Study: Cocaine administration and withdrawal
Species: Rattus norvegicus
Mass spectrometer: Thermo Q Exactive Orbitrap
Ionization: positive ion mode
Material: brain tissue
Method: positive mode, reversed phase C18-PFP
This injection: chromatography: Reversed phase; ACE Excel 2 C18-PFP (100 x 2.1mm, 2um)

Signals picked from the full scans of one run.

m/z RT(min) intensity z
222.1 0.65 2.9e5 -
224.1 0.65 2.1e5 -
266.3 0.65 2.0e5 1
104.2 0.66 1.2e7 1
133.2 0.66 4.3e5 -
90.1 0.66 1.6e7 1
184.1 0.66 4.7e6 1
216.1 0.66 7.0e5 1
134.2 0.66 2.8e5 -
215.0 0.66 2.7e5 -
147.2 0.67 1.4e6 -
270.0 0.67 3.1e5 -
258.2 0.67 5.6e6 1
162.2 0.67 3.7e6 1
120.1 0.67 2.5e6 -
277.0 0.67 4.6e5 1
132.2 0.67 3.0e5 -
148.1 0.68 1.4e7 1
306.9 0.68 2.5e5 1
294.8 0.68 2.3e5 1
299.8 0.68 1.6e5 1
198.1 0.69 8.8e5 1
334.8 0.69 7.5e5 1
327.7 0.69 4.6e5 -
121.2 0.69 4.7e5 1
252.1 0.69 2.8e5 1
166.1 0.70 2.0e6 1
170.1 0.70 4.1e5 -
169.2 0.70 3.8e5 -
349.9 0.70 2.1e5 1
248.1 0.70 1.9e5 -
241.0 0.70 1.7e5 1
286.0 0.71 9.5e5 1
278.9 0.71 8.3e5 1
205.2 0.71 4.2e5 -
118.2 0.71 3.2e5 -
285.1 0.71 1.9e5 -
146.2 0.72 6.8e5 -
440.8 0.72 4.8e5 1
173.1 0.72 3.2e5 -
282.1 0.72 2.1e5 1
99.1 0.72 1.7e5 1
310.1 0.73 3.9e5 1
191.1 0.73 3.7e5 1
782.7 0.73 3.5e5 1
127.2 0.73 3.0e5 1
514.9 0.73 2.9e5 1
684.2 0.73 1.7e5 -
93.1 0.74 1.9e7 1
185.0 0.74 2.9e6 1
110.2 0.74 2.0e6 -
104.2 0.74 1.6e6 1
124.9 0.74 1.2e6 -
684.8 0.74 8.9e5 1
360.0 0.74 7.4e5 1
153.0 0.74 4.8e5 -
124.3 0.74 2.2e5 -
203.2 0.74 1.6e6 1
111.0 0.74 1.4e6 1
701.8 0.74 5.8e5 1
157.1 0.74 2.3e5 1
162.1 0.75 5.3e5 -
222.0 0.75 4.3e5 -
116.1 0.75 3.0e7 1
230.9 0.75 2.3e6 1
207.7 0.75 6.5e5 1
457.9 0.75 3.8e5 1
175.9 0.75 2.1e5 -
336.9 0.76 2.0e5 -
190.2 0.78 1.6e5 -
272.0 0.80 2.0e6 1
508.8 0.81 8.2e5 1
525.6 0.81 5.2e5 -
758.8 0.82 4.2e5 -
198.1 0.82 2.6e5 -
775.6 0.82 1.8e5 1
175.2 0.83 1.9e6 -
118.2 0.83 3.2e5 -
486.8 0.83 2.9e5 1
522.0 0.84 1.5e6 1
504.7 0.84 3.0e5 1
168.1 0.84 2.4e5 -
306.1 0.85 2.5e5 1
176.2 0.86 2.6e5 -
255.1 0.86 3.2e6 1
123.1 0.86 1.6e5 -
150.1 0.89 1.0e6 1
683.9 0.90 1.4e6 1
666.8 0.90 8.9e5 1
683.3 0.91 2.4e5 -
666.2 0.91 2.2e5 -
278.1 0.92 8.1e5 1
160.2 0.93 3.7e5 1
136.1 0.94 2.9e5 -
433.9 0.94 2.3e5 1
174.1 0.95 4.5e5 1
666.8 0.96 6.3e5 1
784.0 0.97 1.2e6 1
118.1 0.98 3.4e7 1
234.8 0.98 1.5e6 1
234.2 0.98 2.7e5 -
177.9 0.98 1.9e5 1
244.0 0.99 5.9e5 1
487.0 0.99 2.2e5 1
146.2 1.00 9.7e5 1
130.1 1.04 6.5e5 1
104.2 1.04 2.8e5 -
113.1 1.05 2.7e5 -
189.2 1.05 2.6e5 1
846.0 1.06 1.1e6 1
828.9 1.06 1.1e6 1
828.2 1.07 2.2e5 -
845.4 1.07 2.1e5 -
256.1 1.08 1.7e5 1
170.1 1.10 7.7e6 1
998.0 1.10 5.4e5 1
338.8 1.10 1.8e5 1
130.2 1.10 2.4e5 -
176.0 1.11 3.0e5 1
169.1 1.12 1.3e6 -
336.8 1.12 6.5e5 1
672.3 1.12 3.2e5 1
504.7 1.12 2.3e5 1
124.1 1.13 7.9e5 -
504.4 1.13 1.8e5 1
153.1 1.13 2.2e7 1
304.8 1.13 1.8e5 1
304.3 1.14 1.7e5 -
150.1 1.14 8.1e6 1
198.1 1.14 1.4e6 1
102.2 1.14 2.9e5 -
990.9 1.15 3.7e5 1
280.1 1.16 5.7e6 1
149.0 1.16 1.0e6 -
166.1 1.16 8.7e5 1
123.1 1.16 2.9e5 -
230.2 1.16 1.8e5 1
137.1 1.17 1.1e6 1
114.2 1.17 5.7e5 1
93.1 1.18 9.9e5 1
88.1 1.19 1.8e5 -
282.2 1.22 2.3e5 1
658.1 1.24 2.5e5 -
756.1 1.24 2.2e5 1
675.2 1.24 2.1e5 -
747.5 1.25 3.9e5 1
756.6 1.25 3.9e5 1
739.1 1.25 3.7e5 -
828.6 1.25 4.4e5 1
316.2 1.25 3.1e5 -
837.3 1.25 3.0e5 -
819.9 1.25 2.5e5 1
829.1 1.26 6.7e5 1
738.8 1.26 2.5e5 1
837.9 1.26 2.4e5 -
909.7 1.27 3.6e5 1
902.0 1.27 2.3e5 -
901.2 1.27 2.3e5 -
918.1 1.27 1.8e5 1
202.2 1.28 3.3e5 1
990.6 1.28 2.1e5 1
153.1 1.28 8.1e5 1
259.1 1.28 5.5e5 1
348.1 1.29 6.0e5 1
312.1 1.29 4.8e5 1
124.1 1.29 4.3e5 -
107.1 1.29 3.1e5 1
139.1 1.29 1.7e5 -
130.1 1.30 3.5e5 -
332.1 1.30 1.7e5 1
225.1 1.31 5.5e6 1
241.2 1.31 2.9e5 1
223.2 1.31 2.8e5 -
162.1 1.31 1.7e5 -
288.8 1.31 2.5e5 -
222.2 1.32 1.7e5 -
233.2 1.33 4.0e5 1
190.1 1.33 3.9e5 1
374.2 1.33 1.6e5 -
488.8 1.34 6.6e5 1
375.0 1.34 3.1e5 -
186.2 1.35 6.3e6 1
429.8 1.35 1.0e6 1
429.0 1.35 2.2e5 -
425.8 1.35 1.9e5 1
371.0 1.35 1.8e5 1
182.2 1.35 1.7e6 1
245.1 1.35 1.2e6 1
196.1 1.38 5.7e5 1
238.1 1.39 8.3e5 1
119.1 1.39 7.0e5 1
136.1 1.39 4.4e5 1
150.8 1.39 1.8e5 -
386.0 1.41 2.6e5 -
145.1 1.42 7.5e5 1
346.1 1.42 2.3e5 1
260.2 1.43 2.8e5 1
152.1 1.44 1.9e5 -
135.1 1.44 1.8e5 -
312.7 1.45 2.8e5 -
268.1 1.45 2.4e5 -
468.4 1.46 3.2e5 1
423.9 1.46 2.0e5 1
537.9 1.47 4.9e5 1
86.2 1.47 3.8e5 -
252.1 1.47 3.1e5 1
262.0 1.47 2.2e5 -
132.1 1.47 3.8e7 1
262.8 1.47 2.0e6 1
276.0 1.48 3.5e5 1
284.0 1.50 1.3e6 1
551.1 1.50 1.7e5 -
269.0 1.51 2.7e6 1
536.8 1.51 2.5e6 1
551.8 1.51 9.6e5 1
135.1 1.52 2.4e7 1
402.8 1.52 1.3e6 1
399.7 1.52 1.0e6 1
402.0 1.52 3.0e5 -
89.3 1.52 1.7e5 -
265.9 1.53 1.4e6 1
262.1 1.53 2.7e5 -
265.2 1.53 2.5e5 -
132.2 1.53 3.1e7 1
262.8 1.53 1.5e6 1
86.3 1.54 3.3e5 -
405.4 1.57 1.7e5 -
159.1 1.57 4.1e5 1
126.2 1.59 2.7e5 -
194.1 1.60 3.1e5 -
212.0 1.60 2.7e5 1
294.1 1.61 5.1e6 1
180.2 1.62 5.4e5 -
371.1 1.63 6.7e5 1
288.1 1.63 2.8e5 1
285.0 1.64 2.9e5 1
183.1 1.67 2.0e5 -
198.1 1.69 3.1e5 -
285.1 1.69 2.2e5 -
423.3 1.71 1.6e5 -
209.1 1.75 1.3e7 1
416.8 1.75 8.1e5 -
298.1 1.75 2.2e5 1
371.1 1.78 1.8e5 1
145.1 1.81 4.3e5 1
290.1 1.81 2.6e5 1
414.0 1.85 2.1e5 1
239.1 1.86 2.8e5 1
360.1 1.86 3.2e5 -
174.2 1.87 2.0e7 1
346.3 1.87 2.1e5 -
173.4 1.87 1.8e6 -
347.0 1.87 6.6e5 1
338.9 1.88 2.9e5 1
247.2 1.88 2.7e5 1
166.1 1.89 3.8e7 1
330.9 1.89 1.8e6 1
330.2 1.89 3.0e5 -
120.2 1.89 2.3e5 1
198.1 1.91 3.1e6 1
328.1 1.93 3.0e6 1
360.1 1.93 3.0e5 1
520.0 1.97 6.4e5 1
269.1 1.98 5.9e5 1
196.1 1.98 4.0e5 -
249.2 2.02 6.5e5 1
593.9 2.03 2.0e5 1
220.2 2.03 3.7e6 1
438.7 2.03 1.7e5 1
460.9 2.03 1.7e5 1
384.1 2.04 8.9e5 1
451.6 2.04 2.5e5 1
358.0 2.06 8.6e5 1
375.0 2.06 8.3e5 1
374.3 2.06 2.0e5 -
473.4 2.06 1.9e5 1
714.8 2.06 1.9e5 1
316.3 2.07 2.0e5 1
341.9 2.07 1.7e5 1
386.2 2.08 2.6e5 1
189.1 2.10 2.3e5 1
418.0 2.10 2.0e5 1
438.9 2.11 2.4e5 -
625.0 2.12 2.3e5 -
509.8 2.13 1.9e5 -
469.5 2.14 2.3e6 -
625.5 2.14 1.8e6 -
375.8 2.14 8.0e5 -
468.9 2.14 2.4e5 -
937.3 2.14 1.9e5 1
403.2 2.15 1.8e5 1
162.1 2.16 2.2e5 -
367.1 2.20 9.2e5 1
210.1 2.22 1.4e7 1
196.1 2.22 1.5e6 1
405.0 2.22 6.6e5 1
419.1 2.22 6.0e5 1
418.2 2.22 2.2e5 -
413.9 2.23 6.5e5 1
399.9 2.23 3.2e5 1
301.3 2.24 3.5e5 1
205.1 2.25 3.0e7 1
408.9 2.25 2.6e6 1
707.1 2.25 5.7e5 1
471.9 2.25 5.7e5 1
408.3 2.25 4.8e5 -
188.1 2.25 3.6e5 1
288.2 2.25 1.8e5 1
431.2 2.29 2.4e5 -
646.1 2.29 2.3e5 1
464.9 2.30 1.0e6 -
696.6 2.30 6.8e5 1
459.6 2.33 2.5e5 1
612.4 2.33 1.9e5 1
301.3 2.33 1.1e6 1
507.9 2.37 2.0e5 1
130.2 2.38 2.6e6 1
574.4 2.39 2.0e5 1
146.2 2.42 2.0e5 -
114.2 2.47 4.0e5 1
300.1 2.47 3.3e5 -
477.2 2.48 1.9e5 1
596.2 2.49 3.7e5 1
359.4 2.50 1.8e5 1
440.3 2.51 2.7e5 -
227.2 2.51 2.6e5 1
440.0 2.52 1.7e5 -
435.9 2.52 3.9e5 1
703.5 2.53 4.9e5 1
653.0 2.53 2.8e5 -
469.7 2.54 1.8e6 -
703.7 2.54 1.1e6 1
197.1 2.55 5.7e5 -
704.2 2.55 4.6e5 1
198.1 2.55 1.9e5 -
416.1 2.56 1.9e6 1
170.2 2.57 1.9e6 1
187.0 2.57 5.7e5 1
191.1 2.57 2.1e5 -
598.1 2.57 2.0e5 -
360.0 2.57 1.8e5 -
169.2 2.58 6.6e6 -
168.3 2.58 1.5e6 -
336.7 2.58 5.0e5 1
352.9 2.58 6.9e5 -
352.1 2.58 3.8e5 -
353.9 2.58 2.8e5 1
573.9 2.58 2.2e5 -
575.0 2.58 1.9e5 1
185.1 2.59 7.7e6 1
368.8 2.59 2.8e6 1
368.0 2.59 7.4e5 -
390.9 2.59 3.3e5 1
724.1 2.59 2.0e5 1
596.4 2.59 1.8e5 -
207.1 2.59 1.7e5 1
536.0 2.59 1.6e5 1
201.9 2.60 1.1e6 1
190.1 2.60 9.9e5 -
261.2 2.60 3.2e5 1
201.3 2.60 3.1e5 -
606.5 2.61 1.6e5 1
150.2 2.61 2.1e5 -
401.8 2.63 1.4e6 1
194.1 2.63 3.7e5 -
415.7 2.65 6.7e5 1
717.6 2.65 2.7e5 -
567.0 2.65 2.6e5 -
956.0 2.65 1.8e5 -
357.1 2.65 6.3e5 1
400.0 2.65 2.3e5 -
401.1 2.66 3.8e5 -
344.2 2.67 4.4e5 1
852.8 2.67 2.4e5 -
427.3 2.67 2.1e5 1
580.4 2.67 1.7e5 -
568.6 2.67 3.3e5 -
427.0 2.67 2.6e5 1
725.0 2.67 2.4e5 1
569.3 2.68 8.6e5 -
853.1 2.68 1.8e5 -
235.2 2.68 1.0e6 1
628.0 2.68 3.5e5 -
784.9 2.68 1.6e5 -
784.4 2.69 1.6e5 -
564.0 2.71 4.8e5 -
268.0 2.71 2.1e5 1
251.1 2.71 2.0e5 1
751.4 2.72 2.1e5 -
302.3 2.73 2.4e5 1
200.1 2.74 4.1e7 1
202.1 2.74 1.3e7 1
362.0 2.74 4.1e6 1
364.1 2.74 1.5e6 1
398.7 2.74 1.2e6 1
400.7 2.74 9.6e5 1
398.1 2.74 3.1e5 -
154.2 2.74 2.2e5 -
343.8 2.74 2.0e5 -
699.0 2.75 3.7e5 -
